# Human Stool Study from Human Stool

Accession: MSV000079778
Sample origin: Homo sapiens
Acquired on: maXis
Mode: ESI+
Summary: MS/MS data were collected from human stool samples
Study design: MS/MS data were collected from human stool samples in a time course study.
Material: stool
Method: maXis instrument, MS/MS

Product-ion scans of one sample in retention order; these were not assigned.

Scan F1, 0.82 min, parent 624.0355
-----
125.9892=2
270.9189=1
287.9482=1
290.9265=2
309.9540=1
330.9590=1
331.9581=2
351.9559=2
353.9479=1
373.9634=2
393.9668=4
413.9771=1
415.9738=4
455.9899=2
475.9920=3
477.9852=4
496.0063=1
540.0045=15
541.0022=2
558.0190=4
622.0299=100
624.0298=4
-----

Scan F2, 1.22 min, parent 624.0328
-----
167.9405=2
269.9373=3
290.9285=2
291.9327=3
309.9579=2
331.9532=4
333.9406=3
351.9577=3
393.9691=5
395.9589=2
413.9772=2
414.9683=2
415.9733=4
455.9821=6
457.9869=3
475.9954=4
477.9907=7
540.0035=18
541.0064=4
558.0144=9
622.0290=100
624.0332=3
-----

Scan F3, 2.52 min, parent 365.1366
-----
72.9452=10
119.0877=9
120.0832=11
163.0783=12
175.0075=11
184.1918=10
191.9908=10
195.9968=12
199.0054=10
212.0699=11
230.0287=11
235.1610=10
237.0308=11
253.1507=15
272.0493=13
285.0901=10
305.1316=12
314.3741=11
327.2321=12
347.1569=11
350.3865=12
365.1359=100
-----

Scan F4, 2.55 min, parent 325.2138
-----
121.1070=8
131.0869=8
144.0362=10
150.0279=8
157.0669=8
160.9975=8
167.0842=8
179.0087=8
187.1467=8
207.1173=8
210.8847=11
215.8905=10
217.2009=8
233.1807=12
242.0447=10
263.2411=9
270.2262=8
277.0919=9
279.1406=8
303.2214=8
309.3719=8
325.2144=100
-----

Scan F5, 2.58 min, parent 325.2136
-----
121.0296=8
124.1201=10
131.0914=9
148.9246=8
149.0231=100
150.9789=8
151.0449=8
156.9997=8
158.9935=17
167.0046=8
181.1568=8
194.1119=11
196.9738=13
200.1438=8
214.9861=13
230.8705=8
233.9038=9
246.0380=8
255.0072=8
275.9483=8
323.1945=10
325.2130=67
-----

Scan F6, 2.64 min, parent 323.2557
-----
115.9653=22
121.1026=32
123.1190=36
125.1020=20
133.1027=28
135.1146=29
139.1170=29
147.1196=34
149.0224=100
149.1502=23
153.1236=23
161.0932=22
165.1270=20
177.1290=32
187.1467=22
201.1676=33
205.1653=22
247.2380=23
286.8582=21
287.2318=45
305.2276=22
305.2509=29
-----

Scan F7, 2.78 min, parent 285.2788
-----
97.0694=54
98.0983=46
99.0812=68
101.0616=49
107.0855=89
116.9706=94
133.1015=83
141.1028=51
143.0812=56
145.1032=54
147.1166=61
149.1381=50
192.8767=68
203.1232=49
210.8811=100
212.8824=77
213.1319=44
213.8887=63
214.1911=43
228.8956=71
230.8715=63
283.2076=70
-----

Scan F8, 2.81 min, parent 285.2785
-----
116.0595=42
119.0861=54
129.0701=42
136.1229=41
145.0996=57
157.0991=97
169.1003=55
171.1107=54
181.0249=42
192.8699=52
199.1484=44
202.8716=57
210.8804=40
213.8771=51
216.8864=51
222.8620=43
227.1436=62
233.8958=63
234.8989=40
243.1756=63
267.2068=53
283.2043=100
-----

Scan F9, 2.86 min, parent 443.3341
-----
121.0699=5
133.0992=6
135.0583=5
148.0406=7
167.0253=6
187.1577=6
194.0871=6
199.0760=8
228.1364=6
228.9177=6
233.1597=6
234.0635=6
271.1323=6
284.9561=6
292.0189=5
294.2524=6
299.1648=6
313.1491=6
327.2264=11
333.8068=6
422.0468=6
443.3339=100
-----

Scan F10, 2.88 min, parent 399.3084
-----
107.0877=9
120.9627=8
145.0760=8
148.1277=8
149.0945=8
162.9733=9
172.1347=9
175.1575=12
175.9898=8
177.1679=10
189.1263=8
191.0062=10
206.1203=9
220.9670=9
285.1003=8
311.2875=9
313.1245=8
328.8102=9
354.3681=8
379.1270=8
381.2898=9
399.3068=100
-----

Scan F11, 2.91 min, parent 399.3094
-----
109.1006=26
119.9614=12
154.9740=12
155.0904=13
161.0152=14
170.9997=12
176.9921=12
181.0973=12
184.9886=12
187.0681=12
198.1764=12
198.9906=12
203.0413=12
241.2261=15
253.1541=13
273.1512=17
273.1852=14
321.1282=12
333.3676=12
379.3246=15
381.2356=13
399.3080=100
-----

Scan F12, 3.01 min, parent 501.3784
-----
118.0554=10
119.0900=12
121.0744=13
139.9837=12
158.9745=13
184.8881=21
203.0131=13
255.0650=12
257.9684=13
264.2671=11
267.2776=12
276.8708=12
298.9487=13
300.1147=10
325.1085=14
344.8170=13
366.0366=12
368.2113=11
378.1449=13
417.7903=13
431.0790=12
501.3778=100
-----

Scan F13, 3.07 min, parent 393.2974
-----
134.0999=9
140.0001=15
149.0240=100
149.1068=8
150.0275=28
156.9828=18
158.9945=13
170.9948=14
173.0079=12
174.9890=21
184.0759=30
184.9840=14
185.8898=9
189.0047=24
196.0736=9
201.0044=9
202.0852=9
257.1167=9
262.2512=13
267.0931=9
275.2393=10
313.1757=9
-----

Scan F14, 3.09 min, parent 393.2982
-----
66.9016=9
116.9746=13
116.9894=8
149.0238=100
150.0269=11
153.0208=11
158.9964=7
167.0363=14
170.9966=14
173.0094=12
174.9910=24
184.0748=9
184.9854=8
185.0132=10
189.0127=17
191.0323=9
199.0046=14
215.0534=8
241.0811=8
257.1167=8
262.2507=8
313.1691=9
-----

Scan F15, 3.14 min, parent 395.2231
-----
116.9739=55
132.9961=35
143.0019=31
157.0160=32
158.9963=84
169.0319=44
170.9973=69
173.0124=100
174.9916=83
176.9889=31
181.0501=45
184.9853=71
185.0113=55
186.9838=32
187.0251=46
189.0082=62
191.0020=37
195.0687=30
199.0002=49
199.0256=40
313.1684=41
331.1776=40
-----

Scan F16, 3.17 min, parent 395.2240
-----
116.9850=36
126.9686=32
131.0015=27
155.0176=31
156.9815=24
158.9949=75
160.9913=30
167.0360=32
170.9960=86
173.0105=53
174.9900=100
176.9866=32
184.9856=61
185.0121=44
187.0241=25
189.0055=81
191.0033=26
195.0694=28
199.0002=37
313.1702=37
331.1804=37
349.1887=27
-----

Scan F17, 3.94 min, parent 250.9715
-----
99.9843=11
113.9648=10
114.9676=7
115.9604=100
116.9691=6
117.9607=15
133.9713=28
134.9713=9
135.8678=7
150.9317=7
151.9797=7
152.9451=6
155.0480=6
161.0173=6
167.9142=11
178.0497=6
195.0988=6
201.9321=6
204.9316=6
210.8787=5
225.8719=7
237.9550=6
-----

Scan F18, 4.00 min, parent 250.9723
-----
48.0191=8
97.9943=8
99.9893=20
113.9658=9
115.9606=100
117.9592=7
131.9813=8
133.9285=7
133.9707=37
152.9453=15
155.0603=9
155.9899=7
162.0683=8
168.9133=10
168.9495=7
170.8668=8
170.9344=7
177.9277=7
185.8654=8
190.9292=8
193.9233=8
209.9473=7
-----

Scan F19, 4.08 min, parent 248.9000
-----
97.0986=10
113.9620=14
114.9656=18
115.9597=100
116.1386=9
116.9669=18
125.0896=9
131.9775=11
133.9705=24
135.9883=9
139.0136=10
145.9076=8
146.9057=13
151.9848=10
156.8867=9
167.9127=16
174.8988=13
186.9181=14
188.0503=9
208.8846=13
215.8873=8
234.8437=11
-----

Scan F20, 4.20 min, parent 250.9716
-----
91.9051=7
99.9893=7
112.8990=8
113.9632=14
115.9600=100
116.0101=8
116.9607=15
118.9255=7
130.9638=8
133.9705=31
135.9690=7
140.9161=7
145.9676=7
156.9872=8
159.9798=7
169.8704=8
169.9110=8
177.9078=7
187.8350=8
203.9341=7
208.8830=11
225.8718=7
-----

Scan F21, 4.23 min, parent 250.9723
-----
82.9009=5
92.9676=5
97.9924=8
113.9637=12
114.9612=5
115.9600=100
116.9610=6
133.9717=18
134.0135=6
149.9497=7
156.0494=7
162.8815=6
173.0013=5
175.9129=6
183.9147=5
200.9501=8
203.8828=5
203.9385=5
204.0702=6
211.9450=6
217.9012=5
241.8710=5
-----

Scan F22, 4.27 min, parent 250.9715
-----
97.9938=8
107.0915=8
113.9665=17
115.9603=100
115.9993=8
116.9569=14
118.9964=9
129.9829=9
133.9693=35
136.0090=8
151.9767=13
152.9497=9
163.9716=9
166.9184=8
167.9134=16
177.9116=13
185.9283=11
188.9645=8
196.0215=8
211.8929=8
220.8748=9
227.9571=12
-----

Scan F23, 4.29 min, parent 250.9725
-----
83.0403=8
97.9929=7
99.9860=13
110.9559=7
113.9642=8
115.9598=100
116.9625=20
117.9593=13
122.9732=8
131.9734=7
133.9690=28
134.9448=7
134.9752=8
152.9411=7
156.9844=8
166.9915=7
167.9200=10
168.9160=11
178.8967=7
184.9430=7
193.0605=8
221.9308=7
-----

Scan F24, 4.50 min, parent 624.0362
-----
247.9294=2
249.8969=2
289.9442=2
290.9303=2
291.9380=2
331.9533=2
351.9604=3
352.9458=2
353.9540=2
371.9629=2
393.9686=5
413.9719=2
415.9731=3
455.9817=4
475.9936=3
477.9879=11
540.0070=14
541.0058=3
558.0164=6
621.4867=2
622.0283=100
624.0291=4
-----

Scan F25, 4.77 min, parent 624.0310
-----
125.9929=3
168.0019=2
191.9567=2
289.9460=2
329.9544=2
331.9501=3
351.9673=2
393.9662=5
413.9729=4
415.9703=3
455.9884=4
456.9977=2
457.9837=3
475.9963=4
477.9851=3
540.0057=15
541.0073=3
558.0186=4
559.0186=3
622.0289=100
622.1636=2
624.0327=2
-----

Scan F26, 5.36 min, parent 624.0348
-----
125.9921=4
167.9414=2
206.9661=2
247.9354=2
287.9550=2
289.9426=2
331.9487=3
351.9524=3
354.9482=2
393.9725=6
413.9793=3
415.9705=4
455.9872=2
457.9823=3
475.9943=3
477.9943=10
540.0032=17
541.0051=3
558.0140=9
559.0219=2
622.0295=100
624.0367=5
-----

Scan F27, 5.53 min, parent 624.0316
-----
202.9840=2
291.9323=3
329.9605=2
331.9532=3
333.9461=2
336.9482=2
351.9621=3
353.9508=3
391.9632=3
393.9679=8
395.9574=4
413.9730=4
415.9711=2
455.9813=6
456.9980=2
475.9934=5
477.9836=7
540.0037=18
541.0062=2
558.0109=4
622.0288=100
624.0322=4
-----

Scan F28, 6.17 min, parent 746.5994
-----
63.0785=14
184.0732=100
186.0753=12
217.1304=11
274.1646=11
307.1380=11
314.7440=12
324.2659=12
356.8602=11
390.9561=11
393.9804=11
405.2533=12
407.1522=11
432.1639=11
489.1780=12
497.9038=12
524.9858=12
569.5431=12
586.3204=11
644.0161=15
665.0598=12
741.7151=11
-----

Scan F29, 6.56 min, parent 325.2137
-----
109.0693=19
115.9617=19
131.0846=15
149.0236=17
169.9173=16
171.0021=18
183.0255=16
186.2214=28
199.8922=18
201.1877=18
205.0200=16
207.1202=15
215.0414=18
217.8857=18
230.8694=24
233.9005=19
237.1770=16
254.7947=15
261.8924=39
303.1902=16
323.1992=25
325.2123=100
-----

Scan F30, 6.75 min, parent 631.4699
-----
119.0832=4
175.1046=4
190.1360=4
212.0291=4
212.0783=4
264.2599=7
301.1327=4
302.1214=4
313.2100=4
325.2182=4
327.1877=4
327.2294=100
328.2335=40
328.2767=4
329.2450=11
329.2928=4
331.2725=4
335.2678=4
341.2854=4
355.2436=5
490.2777=4
629.5510=4
-----

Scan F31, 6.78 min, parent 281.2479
-----
93.0732=10
95.0821=11
119.0867=10
121.0289=11
121.1018=11
131.0936=11
135.1205=17
137.1289=10
149.0246=100
150.0270=24
151.1180=11
165.0707=16
195.1183=11
199.1062=11
199.8642=10
205.1965=10
207.1148=10
210.1261=10
220.1195=10
237.1340=10
253.1526=16
265.2109=11
-----

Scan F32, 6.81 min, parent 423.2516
-----
130.9984=40
145.0172=40
156.9839=36
158.9951=84
160.9916=52
167.0311=42
170.9976=100
172.9850=36
173.0126=91
174.9917=91
176.9893=60
181.0509=56
184.9850=78
185.0100=88
187.0216=40
189.0070=78
191.0015=39
199.0017=39
199.0247=46
341.1947=39
343.1909=48
395.2299=42
-----

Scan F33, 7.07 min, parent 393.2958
-----
107.0897=6
140.9884=7
149.0227=100
151.0326=10
152.9948=7
156.9810=11
158.9969=7
162.9900=7
167.0350=7
170.9683=7
173.0118=7
174.9886=10
175.9976=8
184.9860=14
185.0176=7
189.0066=9
193.0333=6
199.0311=6
207.0744=8
281.1823=8
313.1603=8
327.2152=6
-----

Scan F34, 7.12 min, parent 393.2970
-----
145.0170=22
149.0229=100
153.0202=15
158.9949=23
167.0094=19
167.0327=20
170.9952=20
173.0097=18
174.9876=45
181.0536=21
184.9846=21
185.0118=24
189.0055=51
191.0344=13
195.0677=12
199.0014=24
209.0827=13
213.0435=26
313.1632=27
314.1685=14
331.1745=22
349.1837=20
-----

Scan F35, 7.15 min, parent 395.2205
-----
139.9983=31
142.9991=29
155.0345=32
156.9806=50
158.9956=75
160.9888=30
167.0356=39
170.9958=77
173.0089=100
174.9910=94
176.9867=30
181.0526=37
184.9844=48
185.0100=91
189.0034=97
191.0017=51
199.0002=42
199.0266=32
201.0198=27
203.0199=37
313.1675=65
331.1761=48
-----

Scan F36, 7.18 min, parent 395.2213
-----
98.9613=24
98.9759=26
130.9982=36
145.0159=29
156.9810=42
158.9946=89
167.0344=26
170.9937=88
173.0092=92
174.9906=100
176.9868=28
181.0533=31
184.9859=35
185.0102=43
187.0067=25
189.0067=49
190.9992=35
199.0025=26
199.0257=28
203.0197=32
313.1696=32
331.1773=33
-----

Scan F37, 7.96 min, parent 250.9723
-----
57.8888=6
97.9902=9
99.9887=8
112.0664=6
113.9732=7
115.9601=100
116.9609=7
117.9568=6
131.9713=11
133.9710=27
135.0512=5
144.8627=5
145.0182=7
158.9256=7
167.9198=6
177.9118=5
182.9097=5
201.8629=6
203.9420=11
223.8599=5
226.9726=6
237.9121=5
-----

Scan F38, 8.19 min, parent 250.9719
-----
96.9635=7
97.9545=7
97.9919=14
113.9643=13
114.9637=9
115.9605=100
115.9837=8
116.9628=11
117.9579=8
131.9894=7
133.9720=17
150.9789=7
167.0249=7
167.9193=9
168.9468=7
170.9644=11
174.0644=8
177.9090=8
184.9287=8
186.0169=7
199.8631=9
221.9160=7
-----

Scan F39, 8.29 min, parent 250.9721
-----
87.0452=7
97.9908=9
99.9892=8
111.9674=4
113.0976=5
113.9653=12
115.9597=100
116.9647=6
117.9967=5
131.9739=5
133.9724=32
135.9812=5
136.0114=5
145.9651=5
151.9834=5
152.9487=9
167.9162=5
170.0180=5
170.9602=8
179.9163=6
188.9658=7
247.8335=5
-----

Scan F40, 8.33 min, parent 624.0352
-----
267.9371=2
269.9395=2
292.9264=2
309.9500=2
329.9523=2
331.9490=4
351.9572=4
373.9675=2
393.9753=3
395.9677=3
413.9776=4
415.9715=3
455.9867=4
457.9797=2
475.9914=5
476.9977=2
477.9873=7
540.0055=14
541.0126=2
558.0152=5
622.0286=100
624.0349=3
-----

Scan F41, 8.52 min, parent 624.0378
-----
272.9389=2
289.9438=2
309.9502=2
311.9506=2
329.9633=2
331.9539=3
332.9371=2
333.9477=2
351.9552=3
393.9711=6
395.9597=3
413.9745=3
415.9710=3
455.9865=5
475.9908=4
477.9883=8
540.0051=14
541.0084=2
558.0116=9
622.0288=100
622.1478=2
624.0442=3
-----

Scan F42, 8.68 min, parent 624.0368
-----
125.9913=2
268.9915=2
269.9354=2
287.9468=4
289.9411=4
311.9460=2
331.9535=2
351.9598=3
373.9650=2
393.9697=3
413.9739=3
415.9679=4
455.9876=3
475.9971=4
477.0080=2
477.9888=8
540.0080=10
541.0075=4
558.0224=7
622.0297=100
622.1197=4
624.0328=4
-----

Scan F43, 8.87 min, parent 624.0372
-----
270.0135=1
289.9420=2
290.9217=2
311.9445=2
329.9543=1
331.9531=2
333.9493=2
349.9618=2
393.9727=3
395.9643=2
413.9767=4
415.9708=3
455.9849=3
457.9762=2
475.9925=5
477.9889=6
540.0059=14
541.0067=2
558.0165=3
622.0292=100
622.1040=7
624.0297=4
-----

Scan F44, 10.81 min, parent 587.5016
-----
176.8531=10
215.1057=11
223.1204=11
227.0658=13
264.2766=11
275.0774=10
285.1406=11
286.0375=11
293.2123=11
302.1357=16
304.2621=14
305.2475=33
306.2485=21
313.1209=12
321.2410=10
331.2079=10
334.9735=10
387.2045=12
531.3915=11
571.2911=11
585.4937=10
587.5003=100
-----

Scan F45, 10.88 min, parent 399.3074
-----
109.1005=16
117.9624=15
118.9815=15
135.1160=14
144.1198=18
145.1022=16
145.8959=14
147.1205=17
160.9949=15
170.0599=14
181.0544=14
184.0785=25
199.0784=14
222.9096=16
255.1726=14
271.1846=18
273.1597=14
279.0975=14
305.2359=17
350.2452=16
379.3058=25
399.3064=100
-----

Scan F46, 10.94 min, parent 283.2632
-----
115.9632=57
126.9710=53
131.0858=55
143.0854=54
149.1316=61
155.0832=93
157.1066=62
159.0786=86
163.1467=55
171.0836=60
173.1299=60
174.8630=65
181.1017=74
182.1067=61
185.0958=58
185.1326=60
192.8696=78
197.1313=53
201.1301=70
202.8691=100
203.8606=59
220.8666=55
-----

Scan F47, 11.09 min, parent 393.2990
-----
116.9703=14
149.0236=100
150.0258=26
158.9659=17
158.9975=13
167.0072=10
167.0355=21
170.9923=14
171.0386=11
174.9905=20
177.0060=11
183.0375=11
184.0974=10
184.9869=26
187.0054=11
187.0244=16
190.0184=11
198.9998=13
199.0271=15
294.0331=12
323.8297=11
332.1852=11
-----

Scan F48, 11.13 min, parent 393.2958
-----
116.9829=35
131.0025=22
140.0005=33
142.9996=37
145.0173=21
149.0237=92
153.0225=23
156.9798=34
158.9944=40
170.9934=49
173.0108=47
174.9902=100
177.0085=22
181.0513=33
183.0250=27
184.9851=48
185.0099=66
189.0058=53
191.0202=21
199.0284=33
313.1674=46
331.1714=24
-----

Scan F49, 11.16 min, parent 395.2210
-----
116.9835=32
131.0012=28
139.9991=26
145.0156=33
153.0182=25
156.9777=24
157.0197=24
158.9955=75
167.0380=26
170.9938=63
173.0104=65
174.9899=64
184.9856=28
185.0108=50
187.0100=29
189.0040=100
191.0015=34
195.0652=29
199.0250=57
209.0807=34
313.1640=23
331.1778=37
-----

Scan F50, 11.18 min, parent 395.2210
-----
116.9752=40
131.0009=42
142.9994=33
153.0225=28
156.9789=33
157.0163=34
158.9960=38
167.0125=36
167.0349=46
169.0293=22
170.9935=33
173.0110=86
174.9902=100
177.0068=33
184.9870=54
185.0096=47
189.0057=67
195.0681=24
199.0017=41
199.0258=32
313.1671=36
331.1784=28
-----

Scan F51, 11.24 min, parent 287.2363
-----
118.9748=26
119.0837=31
157.0991=27
192.8745=68
195.8672=18
202.8724=36
210.8862=29
211.8884=20
212.8776=53
214.8780=19
215.8892=34
217.8887=32
220.8687=40
222.8633=29
228.9015=22
230.8667=20
232.8727=26
233.9021=25
235.8977=49
238.8808=24
240.8760=18
287.2352=100
-----

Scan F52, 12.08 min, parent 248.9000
-----
110.9497=9
112.9005=11
113.9639=14
114.9485=9
115.9599=100
116.9648=16
124.0978=8
131.9778=8
133.9693=46
156.8949=12
159.0434=9
165.9144=8
167.9169=17
174.9039=9
178.9209=8
184.9828=8
186.9888=8
192.9102=9
193.9593=10
203.9363=8
205.0198=8
220.8779=9
-----

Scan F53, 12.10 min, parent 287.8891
-----
113.9639=36
127.8813=16
128.8718=32
133.9725=17
143.8771=17
149.1014=17
156.8634=24
156.8892=40
170.8691=21
174.8996=23
175.9050=19
178.9777=16
180.8853=28
190.8735=100
192.9091=18
206.8838=28
208.8811=49
213.8672=17
218.8700=18
226.8931=43
236.8782=19
244.1020=19
-----

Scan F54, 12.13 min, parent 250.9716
-----
45.9538=6
96.9713=5
99.9892=10
113.9621=10
115.9602=100
117.9610=12
127.9804=6
130.9069=5
132.9778=6
133.9701=33
135.0095=7
136.0856=6
152.9495=6
168.9246=6
178.9208=6
185.8705=6
185.9258=6
189.8919=7
203.9736=6
214.0453=7
224.9257=6
243.8753=6
-----

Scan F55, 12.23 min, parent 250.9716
-----
87.0934=7
92.9465=6
99.9841=9
107.0545=6
113.9641=23
114.9588=7
115.9595=100
116.9626=7
133.9710=35
143.8451=6
146.0228=7
152.9406=7
156.9769=6
168.9202=7
170.9550=7
171.0537=7
177.9097=8
191.9187=7
203.9397=6
211.9276=7
224.8809=8
225.8985=7
-----

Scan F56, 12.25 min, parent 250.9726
-----
71.9469=9
113.9634=16
115.9603=100
133.9716=47
134.9715=14
140.9349=11
147.9314=10
152.9496=16
154.8672=9
167.9149=15
171.9415=9
172.9333=9
173.8724=11
185.9257=22
185.9816=9
187.1056=9
191.0469=9
193.9758=9
201.1080=11
207.9789=9
215.0556=9
243.8780=8
-----

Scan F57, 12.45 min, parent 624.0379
-----
125.9927=2
204.9729=2
206.9636=2
269.9369=4
291.9402=3
331.9515=3
351.9632=4
373.9731=2
391.9806=2
393.9763=6
413.9769=2
415.9742=2
455.9886=4
457.9810=2
475.9958=3
477.9906=6
540.0070=16
541.0079=6
558.0258=4
622.0297=100
622.1113=5
624.0342=4
-----

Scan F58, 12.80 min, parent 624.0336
-----
287.9456=2
288.9283=2
290.9283=2
331.9496=4
336.9492=2
349.9689=2
351.9616=2
353.9538=2
391.9718=2
393.9701=6
395.9609=2
413.9758=4
424.9007=2
455.9915=5
475.9932=4
476.9861=2
477.9834=6
540.0043=16
541.0046=3
558.0135=6
622.0290=100
624.0368=6
-----

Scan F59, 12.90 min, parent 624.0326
-----
247.9316=2
274.9351=2
288.9248=2
289.9428=2
290.9269=2
331.9562=4
354.9348=4
373.9578=2
393.9664=5
395.9685=2
413.9739=4
415.9724=2
416.9517=2
455.9834=4
475.9894=4
477.9904=7
540.0044=15
541.0084=3
558.0154=5
621.9534=1
622.0291=100
624.0344=2
-----

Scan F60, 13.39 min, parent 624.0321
-----
125.9936=2
270.9811=2
289.9420=2
290.9256=3
291.9392=2
311.9424=3
331.9512=3
333.9492=2
351.9623=3
352.9365=2
393.9704=7
413.9727=5
415.9745=2
455.9853=5
475.9951=5
477.9887=9
540.0076=13
541.0029=3
558.0165=6
622.0286=100
622.1736=2
624.0309=5
-----

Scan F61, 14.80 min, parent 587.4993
-----
109.0712=8
111.0438=10
136.0786=10
139.0838=8
146.9177=9
151.1251=10
154.0844=10
246.9487=10
259.0605=8
304.2690=8
305.2490=9
307.2282=11
313.2106=7
331.2178=8
335.2491=9
366.2823=9
427.1450=8
462.4020=8
527.4520=9
529.3345=9
571.3607=7
587.5012=100
-----

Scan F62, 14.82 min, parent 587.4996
-----
126.0562=11
138.0520=10
146.0204=10
149.1305=11
169.0191=10
184.0727=10
189.0847=13
211.0864=10
218.9030=10
264.2768=10
268.0799=10
304.2601=10
305.2477=14
319.1353=10
329.9349=11
340.1770=10
351.2585=14
373.2543=10
400.1313=10
481.0344=12
509.3228=9
587.5011=100
-----

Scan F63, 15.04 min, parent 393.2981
-----
97.0653=10
116.9671=16
126.9706=10
134.0964=15
135.9627=10
147.0036=13
149.0243=100
150.0301=18
158.9966=14
173.0132=16
174.9877=26
195.0681=10
199.0067=16
200.1622=11
200.9909=11
213.0432=11
217.0453=10
219.8952=11
313.1607=12
322.2464=12
349.8391=10
393.3018=18
-----
